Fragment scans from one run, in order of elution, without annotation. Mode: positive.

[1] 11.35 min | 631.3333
116.0866/8 | 173.1196/8 | 185.0880/9 | 213.1061/9 | 247.1444/12 | 319.2754/24 | 321.2950/19 | 565.3342/10 | 583.3563/41 | 584.3619/27 | 585.3613/100 | 586.3712/33 | 587.3795/35 | 588.3821/16 | 596.3498/10 | 613.3565/9 | 629.3519/13 | 629.6521/13

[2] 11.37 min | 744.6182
96.1039/6 | 121.1155/6 | 125.1142/7 | 237.2617/6 | 265.2933/8 | 291.2741/7 | 308.3363/7 | 311.0447/6 | 327.1949/7 | 367.1985/6 | 370.1815/7 | 578.6097/10 | 599.6028/7 | 600.6083/15 | 603.6230/100 | 604.6368/28 | 605.6104/7 | 741.6392/7

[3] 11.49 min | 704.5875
97.1182/20 | 100.0640/9 | 111.0954/10 | 114.0747/10 | 163.1744/9 | 164.0362/19 | 211.1296/11 | 212.9954/9 | 223.0901/11 | 275.0890/13 | 309.1862/9 | 355.1256/12 | 389.3194/15 | 398.1501/9 | 563.5835/100 | 564.5914/38 | 565.6087/14 | 566.6048/12

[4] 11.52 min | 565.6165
144.9957/8 | 170.0909/10 | 193.1158/9 | 207.1289/9 | 229.1365/8 | 267.1817/8 | 282.3229/100 | 283.3047/10 | 283.3221/10 | 299.3489/32 | 309.2898/8 | 309.3770/21 | 310.3599/96 | 311.3585/25 | 327.3859/23 | 357.1961/8 | 475.3604/8 | 545.3962/8

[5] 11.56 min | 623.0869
247.9653/4 | 269.9829/6 | 289.9857/7 | 290.9758/5 | 332.0041/8 | 334.0015/4 | 352.0151/8 | 374.0212/6 | 394.0307/24 | 414.0416/16 | 416.0370/13 | 456.0588/17 | 458.0516/4 | 476.0656/23 | 478.0617/34 | 540.0878/100 | 541.0908/14 | 558.1001/33

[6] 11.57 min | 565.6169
130.0794/6 | 158.1132/6 | 247.0675/6 | 252.1315/6 | 281.3394/14 | 282.3228/93 | 283.3217/13 | 289.1916/7 | 297.0753/8 | 299.3438/10 | 300.3403/6 | 309.3715/12 | 310.3570/100 | 311.3623/15 | 327.3838/11 | 338.3892/6 | 419.2411/7 | 563.4331/9

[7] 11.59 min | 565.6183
113.9801/8 | 179.1480/6 | 180.0880/6 | 242.1734/6 | 281.3326/6 | 282.3197/100 | 283.3239/14 | 293.2281/8 | 299.3539/18 | 300.3526/8 | 309.3712/20 | 310.3578/97 | 311.3515/7 | 327.3874/11 | 328.3923/6 | 563.2260/6 | 563.4097/6 | 565.6220/6

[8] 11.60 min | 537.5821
151.0834/7 | 163.1339/9 | 197.1570/7 | 222.2012/7 | 256.2992/27 | 281.3417/29 | 282.3198/100 | 283.0858/11 | 283.3232/18 | 284.3267/8 | 285.0908/16 | 295.1881/9 | 299.3506/24 | 300.3588/7 | 311.3427/15 | 332.2480/7 | 461.3451/7 | 518.4078/7

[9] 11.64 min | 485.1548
147.1453/34 | 223.0957/46 | 224.0961/49 | 225.0964/72 | 226.0784/89 | 227.0695/92 | 228.0728/58 | 269.0572/33 | 281.0866/33 | 285.0663/36 | 286.0691/34 | 299.1024/46 | 300.1053/99 | 301.1056/100 | 302.0995/52 | 313.3154/35 | 343.0591/32 | 357.1197/39

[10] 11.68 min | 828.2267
141.0724/38 | 199.1463/40 | 202.1089/62 | 232.1011/41 | 255.0142/42 | 258.1604/46 | 278.1815/43 | 297.1710/38 | 326.1962/38 | 330.2398/81 | 439.2932/38 | 470.1695/42 | 479.2852/46 | 547.2764/40 | 549.2410/41 | 554.0773/47 | 685.0830/38 | 825.6761/100

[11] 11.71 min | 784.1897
167.1114/37 | 169.1069/37 | 178.1305/40 | 185.1012/49 | 202.1117/53 | 229.1384/100 | 286.2044/93 | 297.1835/38 | 322.1548/66 | 364.2487/35 | 371.2101/37 | 437.3841/40 | 555.0895/43 | 559.2682/53 | 588.6476/36 | 781.2952/61 | 781.6475/72 | 782.6411/43

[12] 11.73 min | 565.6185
191.1726/6 | 193.1585/6 | 195.2032/4 | 281.3378/22 | 282.3194/100 | 283.3261/21 | 297.3346/5 | 299.3447/16 | 300.3613/5 | 309.3675/18 | 310.3551/77 | 311.3612/22 | 327.3905/15 | 328.3896/8 | 357.2011/5 | 563.1872/5 | 563.4350/5 | 563.4705/5

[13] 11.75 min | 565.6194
139.0950/7 | 175.0629/4 | 209.1176/5 | 229.0869/6 | 281.3372/19 | 282.3217/100 | 283.3254/11 | 299.3494/36 | 309.3776/9 | 310.3575/97 | 311.3603/21 | 321.3709/5 | 322.3568/4 | 327.3909/10 | 421.2800/7 | 562.3661/4 | 562.4857/6 | 563.4865/6

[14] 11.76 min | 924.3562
223.0994/13 | 225.0778/17 | 285.0558/12 | 297.1306/10 | 299.1074/22 | 341.0663/10 | 355.1246/100 | 356.1212/30 | 357.1188/19 | 359.0844/53 | 371.1536/41 | 372.1591/10 | 373.1594/17 | 415.1021/9 | 429.1580/33 | 430.1479/18 | 431.1521/18 | 445.1801/15

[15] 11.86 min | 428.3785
111.1334/35 | 121.1119/31 | 133.1220/56 | 135.1331/39 | 138.0399/34 | 141.1228/30 | 171.0399/42 | 180.0986/32 | 205.1430/32 | 234.1778/42 | 267.1853/29 | 271.1746/28 | 298.2128/62 | 319.3442/100 | 337.3840/30 | 356.2501/29 | 383.2934/29 | 423.9991/32

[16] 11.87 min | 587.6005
101.0900/32 | 126.0783/33 | 191.1206/30 | 253.1730/30 | 263.2208/30 | 265.1707/27 | 305.2921/100 | 310.3595/35 | 389.2606/26 | 397.2067/26 | 414.0098/28 | 432.1184/26 | 451.3385/28 | 480.4006/28 | 508.2774/26 | 554.3658/30 | 558.0914/50 | 585.4752/38

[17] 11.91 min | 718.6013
95.0995/6 | 239.2744/6 | 265.2897/7 | 308.3406/6 | 339.3353/5 | 575.5884/30 | 576.5953/11 | 577.6075/100 | 578.6144/38 | 579.6237/6

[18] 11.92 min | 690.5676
135.1339/7 | 137.1522/7 | 184.1940/5 | 237.2479/5 | 239.2736/10 | 280.3077/4 | 313.3216/6 | 547.5591/6 | 549.5712/100 | 550.5791/21 | 551.5869/71 | 552.5937/22

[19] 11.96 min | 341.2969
107.0662/63 | 120.0855/41 | 120.1031/35 | 123.0674/33 | 129.1320/37 | 146.0798/100 | 147.1361/37 | 149.1214/40 | 168.1293/37 | 193.1859/46 | 230.1683/58 | 233.2020/37 | 239.1898/37 | 259.1529/35 | 267.2628/39 | 276.1455/38 | 294.2119/58 | 339.2367/34

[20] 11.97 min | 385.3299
123.0633/100 | 130.0694/47 | 165.1135/48 | 181.1288/50 | 198.1024/79 | 199.1088/54 | 238.1490/81 | 254.1804/59 | 254.2845/50 | 264.2511/45 | 272.1406/50 | 320.2158/46 | 321.3229/45 | 323.2547/48 | 324.3819/75 | 332.2215/47 | 337.2868/49 | 383.3389/62

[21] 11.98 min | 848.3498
223.0991/24 | 239.1367/11 | 285.0553/20 | 299.1093/51 | 300.1149/14 | 341.0709/11 | 355.1250/100 | 356.1242/29 | 357.1252/20 | 359.0858/40 | 360.0814/14 | 371.1602/41 | 372.1582/13 | 373.1444/20 | 429.1532/34 | 430.1629/16 | 431.1579/12 | 445.1858/25

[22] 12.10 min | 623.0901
269.9844/7 | 287.9910/7 | 289.9889/7 | 291.9794/9 | 332.0050/12 | 352.0135/10 | 354.0147/8 | 394.0313/32 | 414.0407/17 | 416.0370/16 | 456.0583/21 | 458.0501/8 | 476.0649/25 | 478.0628/36 | 540.0903/100 | 541.0942/12 | 558.1021/32 | 559.1110/6

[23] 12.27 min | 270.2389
122.1183/8 | 123.1028/8 | 126.1111/12 | 136.1017/8 | 137.0466/8 | 137.0626/8 | 140.1281/37 | 158.1052/7 | 168.1266/58 | 169.1169/15 | 192.2147/8 | 207.1358/7 | 207.1784/23 | 214.1674/10 | 224.1583/18 | 225.1940/100 | 226.1758/41 | 241.1306/10

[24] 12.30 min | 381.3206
112.0936/14 | 126.1089/33 | 166.1181/13 | 180.1308/23 | 188.0646/10 | 192.0953/10 | 206.1496/14 | 209.1074/14 | 216.1409/11 | 234.1444/28 | 236.1638/11 | 279.1487/10 | 279.2075/18 | 291.2144/50 | 292.2197/19 | 322.2646/10 | 323.2673/11 | 336.2785/100

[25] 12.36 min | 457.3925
107.0985/73 | 110.0803/86 | 133.1243/82 | 148.0980/70 | 149.1559/70 | 177.0818/86 | 195.1720/68 | 205.0839/74 | 209.0695/64 | 211.1498/80 | 238.2140/83 | 281.1805/100 | 315.1988/76 | 316.2126/65 | 357.3050/68 | 396.2675/71 | 410.1777/70 | 449.3444/66

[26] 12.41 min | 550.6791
120.9302/60 | 132.0930/59 | 133.9208/55 | 229.1567/100 | 232.1251/59 | 250.1262/65 | 255.1732/59 | 260.7107/66 | 269.1672/65 | 282.3192/87 | 323.9713/75 | 338.1837/60 | 414.4406/55 | 456.0603/76 | 491.3320/62 | 506.3107/63 | 547.5010/83 | 547.5943/55

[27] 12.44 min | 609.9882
117.1070/21 | 167.0807/25 | 175.1609/30 | 239.1307/23 | 283.2058/9 | 291.2664/11 | 299.1070/25 | 300.1010/15 | 355.1227/100 | 356.1212/33 | 357.1299/14 | 373.1352/29 | 389.3086/17 | 415.0954/10 | 419.0710/12 | 429.1579/12 | 517.3799/10 | 593.4287/13

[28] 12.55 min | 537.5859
273.0471/4 | 281.3378/20 | 282.3210/100 | 283.3230/18 | 299.3562/13 | 300.3556/5 | 317.0462/7 | 461.3506/5 | 534.5821/5

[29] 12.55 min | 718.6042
95.0991/7 | 109.0681/9 | 123.1536/9 | 209.0318/7 | 237.1429/7 | 273.2150/7 | 278.1754/8 | 280.3039/8 | 285.0870/7 | 311.0811/7 | 317.0414/7 | 388.9533/9 | 456.2019/8 | 575.5928/22 | 576.5926/10 | 577.6024/100 | 578.6196/25 | 648.5682/8

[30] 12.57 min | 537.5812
281.3360/12 | 282.3214/100 | 283.0946/5 | 283.3274/19 | 299.3439/17 | 461.3318/8

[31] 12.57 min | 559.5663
132.0784/78 | 132.1216/68 | 162.0555/90 | 171.1005/76 | 201.1440/100 | 218.1596/82 | 285.1481/90 | 314.1374/85 | 317.0467/87 | 321.0395/78 | 335.0634/77 | 355.1540/72 | 371.2009/83 | 388.3156/82 | 500.3097/96 | 503.5117/86 | 526.2023/82 | 557.5172/75

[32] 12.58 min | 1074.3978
285.0539/11 | 299.1075/36 | 300.1100/14 | 355.1251/100 | 356.1234/24 | 357.1224/29 | 359.0841/24 | 360.0816/18 | 361.0876/10 | 371.1595/61 | 372.1645/16 | 373.1472/15 | 429.1555/37 | 430.1552/19 | 431.1533/11 | 445.1896/27 | 447.1900/10 | 503.1877/12

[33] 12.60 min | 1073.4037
167.0826/11 | 223.0945/15 | 239.1309/11 | 299.1067/52 | 300.1102/12 | 355.1243/100 | 356.1252/35 | 357.1243/20 | 359.0849/41 | 360.0823/12 | 361.0811/11 | 371.1580/66 | 372.1571/24 | 373.1483/20 | 429.1549/53 | 430.1563/16 | 445.1876/22 | 446.1900/13

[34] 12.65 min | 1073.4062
223.0972/15 | 239.1289/8 | 297.1266/8 | 299.1080/32 | 300.1067/9 | 355.1241/100 | 356.1237/30 | 357.1204/21 | 359.0827/33 | 360.0843/13 | 371.1581/54 | 372.1584/18 | 373.1530/15 | 429.1554/39 | 430.1534/19 | 431.1515/10 | 445.1886/21 | 447.1817/9

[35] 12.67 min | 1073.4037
223.0977/16 | 239.1277/9 | 285.0523/9 | 297.1267/13 | 299.1083/38 | 300.1075/10 | 355.1243/100 | 356.1248/32 | 357.1231/23 | 359.0842/35 | 360.0836/12 | 371.1581/59 | 372.1582/21 | 373.1490/17 | 429.1548/40 | 430.1552/16 | 431.1544/9 | 445.1888/18

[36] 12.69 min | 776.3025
167.0823/21 | 223.0993/40 | 225.0778/15 | 281.1002/16 | 285.0497/32 | 299.1109/62 | 300.1121/21 | 341.0721/16 | 355.1274/100 | 356.1278/35 | 357.1273/21 | 359.0904/47 | 361.0799/15 | 371.1607/41 | 372.1572/16 | 429.1546/34 | 430.1551/17 | 445.1909/14

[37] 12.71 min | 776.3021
167.0790/14 | 223.0983/22 | 225.0780/21 | 281.0962/17 | 285.0535/28 | 299.1090/50 | 300.1120/20 | 303.0650/16 | 341.0706/12 | 355.1261/100 | 356.1226/42 | 359.0846/50 | 360.0828/22 | 371.1589/35 | 372.1629/11 | 373.1379/24 | 429.1567/33 | 431.1657/11

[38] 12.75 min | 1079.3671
299.1134/37 | 300.1060/32 | 301.1051/21 | 355.1204/100 | 356.1263/73 | 357.1221/87 | 358.1199/40 | 359.0829/44 | 361.0805/28 | 371.1546/43 | 372.1572/42 | 373.1540/47 | 374.1530/24 | 429.1518/31 | 430.1569/30 | 431.1509/37 | 432.1494/22 | 1077.4260/27

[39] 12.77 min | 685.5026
151.1075/61 | 175.1673/60 | 220.1422/75 | 220.2027/70 | 225.0757/88 | 239.1279/65 | 285.0518/97 | 376.3177/67 | 380.1833/65 | 431.1490/67 | 497.3548/67 | 543.1987/75 | 552.4144/87 | 567.2281/59 | 609.4805/77 | 665.5742/100 | 683.5543/68 | 683.6198/60

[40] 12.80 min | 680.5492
291.1335/5 | 355.1244/6 | 383.2019/7 | 439.2741/20 | 440.2804/5 | 495.3452/100 | 496.3515/35 | 497.3396/9 | 551.4163/72 | 552.4200/41 | 591.3550/6 | 607.4918/66 | 608.4760/17 | 608.5119/14 | 609.5048/6 | 663.5656/18 | 664.5520/19 | 678.5601/6

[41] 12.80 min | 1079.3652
299.1110/50 | 301.1140/34 | 355.1273/100 | 356.1253/87 | 357.1257/82 | 358.1265/37 | 359.0923/35 | 360.0857/30 | 361.0799/36 | 371.1615/46 | 372.1612/45 | 373.1571/59 | 374.1450/31 | 429.1608/34 | 430.1623/30 | 431.1547/40 | 446.1917/31 | 1077.4355/53

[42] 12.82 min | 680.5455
100.9554/5 | 177.1063/5 | 309.1756/5 | 383.2027/6 | 427.2835/5 | 439.2681/15 | 440.2663/10 | 495.3432/96 | 496.3479/19 | 497.3535/13 | 551.4130/93 | 552.4187/43 | 553.4219/9 | 607.4817/100 | 608.4905/33 | 663.5558/71 | 664.5511/26 | 665.5434/10

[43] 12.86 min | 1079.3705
223.0976/38 | 299.1093/46 | 355.1255/100 | 356.1244/77 | 357.1255/78 | 358.1266/41 | 359.1235/27 | 360.0838/29 | 361.0851/34 | 371.1580/43 | 372.1594/35 | 373.1514/53 | 374.1606/34 | 431.1549/42 | 432.1547/25 | 446.1971/25 | 447.1862/29 | 1077.4386/37

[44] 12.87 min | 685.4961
225.0723/37 | 247.2887/31 | 285.0558/32 | 315.1460/36 | 321.0838/40 | 351.2347/34 | 357.1025/37 | 413.1567/31 | 435.1699/31 | 459.3357/33 | 496.3357/40 | 497.3385/100 | 552.4158/69 | 553.4200/67 | 588.6100/36 | 609.4725/41 | 610.5181/36 | 665.5532/37

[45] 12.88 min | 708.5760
211.1226/29 | 224.1009/47 | 225.0787/30 | 286.0521/32 | 299.1099/32 | 302.1003/27 | 355.1268/27 | 356.1222/33 | 357.1293/100 | 358.1239/33 | 359.0804/38 | 361.0840/56 | 373.1487/24 | 495.3503/60 | 551.4122/68 | 552.4182/49 | 607.4835/56 | 608.4861/31

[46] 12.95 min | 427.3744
115.0945/64 | 121.0795/80 | 136.1069/79 | 140.0953/66 | 140.9259/87 | 152.1301/59 | 165.0132/63 | 165.0795/67 | 166.0786/58 | 203.2137/76 | 214.0874/87 | 245.1448/58 | 298.2060/63 | 324.1865/66 | 382.2949/91 | 382.3233/70 | 383.2553/85 | 409.3432/100

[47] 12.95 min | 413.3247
144.0127/62 | 163.0942/62 | 169.0872/62 | 189.1533/80 | 209.1157/64 | 227.1393/75 | 248.2433/59 | 249.0684/62 | 298.1160/64 | 302.1463/70 | 323.1861/62 | 333.1880/63 | 343.1751/66 | 347.2112/76 | 356.1938/62 | 363.2738/62 | 395.2851/59 | 411.2660/100

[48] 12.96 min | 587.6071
149.1200/54 | 168.0370/51 | 185.0847/54 | 231.0755/87 | 248.0921/60 | 249.1855/66 | 252.1810/50 | 282.3269/55 | 289.1807/54 | 348.2274/54 | 360.3882/62 | 441.2729/58 | 528.5229/51 | 558.0779/64 | 585.4292/68 | 585.5309/78 | 585.5682/100 | 585.6125/57

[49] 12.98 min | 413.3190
116.0890/100 | 117.1034/80 | 123.1356/60 | 135.1390/58 | 140.0355/75 | 156.0937/57 | 167.1480/64 | 193.1191/88 | 207.0257/68 | 212.1577/57 | 265.1049/61 | 301.2037/60 | 302.1780/86 | 333.0348/66 | 370.2883/65 | 379.2407/64 | 395.1355/71 | 411.4538/94

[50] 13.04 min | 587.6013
101.0871/87 | 109.1164/97 | 169.1619/85 | 193.0406/88 | 237.2084/82 | 315.1689/79 | 322.0740/83 | 342.2260/89 | 362.1608/76 | 372.1666/82 | 372.2480/76 | 432.2245/89 | 441.1886/73 | 461.2360/85 | 481.2804/79 | 544.3705/81 | 584.3838/88 | 585.5052/100

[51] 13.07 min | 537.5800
281.3335/6 | 282.3242/100 | 283.0774/5 | 283.3246/13 | 285.0782/5 | 299.3532/24

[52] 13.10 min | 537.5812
237.1512/4 | 247.0592/5 | 252.1743/5 | 269.0730/4 | 281.3388/13 | 282.3224/100 | 283.3255/17 | 299.3527/18 | 300.3501/4 | 310.3558/5 | 323.2230/4 | 407.2576/5 | 461.3441/4 | 503.3703/7 | 535.4165/4

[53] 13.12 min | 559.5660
167.0895/61 | 191.0989/78 | 193.0476/79 | 247.1505/100 | 248.0354/61 | 252.2886/72 | 279.2056/61 | 283.9207/71 | 287.1772/73 | 292.1714/68 | 301.1989/69 | 304.0446/67 | 371.1101/66 | 376.1744/82 | 429.2761/71 | 503.4827/83 | 515.4038/66 | 557.6092/61

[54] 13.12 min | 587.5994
113.0814/96 | 129.1204/65 | 157.1440/60 | 165.1165/98 | 202.1346/74 | 208.1384/65 | 213.1073/74 | 218.1475/80 | 255.0605/61 | 402.1997/77 | 406.2809/63 | 443.3912/59 | 449.3913/78 | 530.3732/79 | 584.3619/65 | 584.4151/74 | 585.5327/100 | 585.6200/85

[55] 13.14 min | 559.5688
127.1239/95 | 152.0971/97 | 175.0704/99 | 175.1686/88 | 195.1267/99 | 199.0343/96 | 225.0913/95 | 263.1596/93 | 282.1337/85 | 288.1221/100 | 321.0888/83 | 325.1515/98 | 345.2144/99 | 423.1856/93 | 423.2147/88 | 488.1891/90 | 501.1948/90 | 525.5049/85

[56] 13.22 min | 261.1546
134.1087/86 | 139.1269/55 | 154.1006/61 | 165.1332/61 | 173.1259/59 | 178.1134/75 | 199.1612/86 | 217.1548/100 | 217.1895/56 | 220.1991/55 | 247.1529/68 | 259.1591/59 | 259.2164/63

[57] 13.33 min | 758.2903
149.0706/17 | 167.0816/46 | 225.0788/26 | 239.1308/40 | 281.0947/19 | 299.1088/100 | 300.1089/27 | 301.1059/18 | 341.0746/14 | 345.0346/15 | 355.1246/32 | 359.0858/58 | 360.0852/28 | 361.0829/11 | 415.1038/38 | 416.1002/16 | 429.1579/17 | 503.1887/18

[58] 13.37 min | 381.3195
126.1074/17 | 149.0825/23 | 166.0465/13 | 178.1159/28 | 179.1490/10 | 194.1087/11 | 206.1509/19 | 209.1123/13 | 234.1501/35 | 235.1519/11 | 236.1663/20 | 279.2191/21 | 291.2146/52 | 308.1637/10 | 308.2975/11 | 336.2829/100 | 337.2073/13 | 337.2819/26

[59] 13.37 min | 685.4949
123.0973/43 | 133.0045/38 | 234.0703/39 | 240.1306/37 | 243.1991/37 | 262.0502/43 | 285.0602/43 | 307.2401/41 | 309.1167/42 | 355.1485/45 | 356.1259/38 | 359.0820/100 | 420.2020/44 | 452.1289/41 | 553.4155/41 | 597.6074/38 | 622.4016/43 | 683.3871/44

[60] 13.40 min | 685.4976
182.0324/68 | 211.1430/72 | 270.1137/70 | 272.1653/75 | 283.2383/76 | 284.2029/81 | 300.0925/68 | 319.1997/82 | 326.1290/72 | 343.1545/79 | 351.2333/78 | 429.1532/96 | 430.1526/100 | 441.2573/76 | 559.6034/73 | 627.3413/77 | 682.3725/74 | 683.3746/78

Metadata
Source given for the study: Colostethus panamansis
Acquired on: maXis
Study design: Bacterial isolates cultured from the skin of Panamanian rocket frogs were extracted and profiled by LC-MS/MS to map metabolites onto a 3D frog model. Isolates come from dorsal and ventral body regions of four frogs. Controls include an R2A medium blank and pure compounds.
Sample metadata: setting: dorsal skin; medium: R2A broth; extract: ethyl acetate
Dataset: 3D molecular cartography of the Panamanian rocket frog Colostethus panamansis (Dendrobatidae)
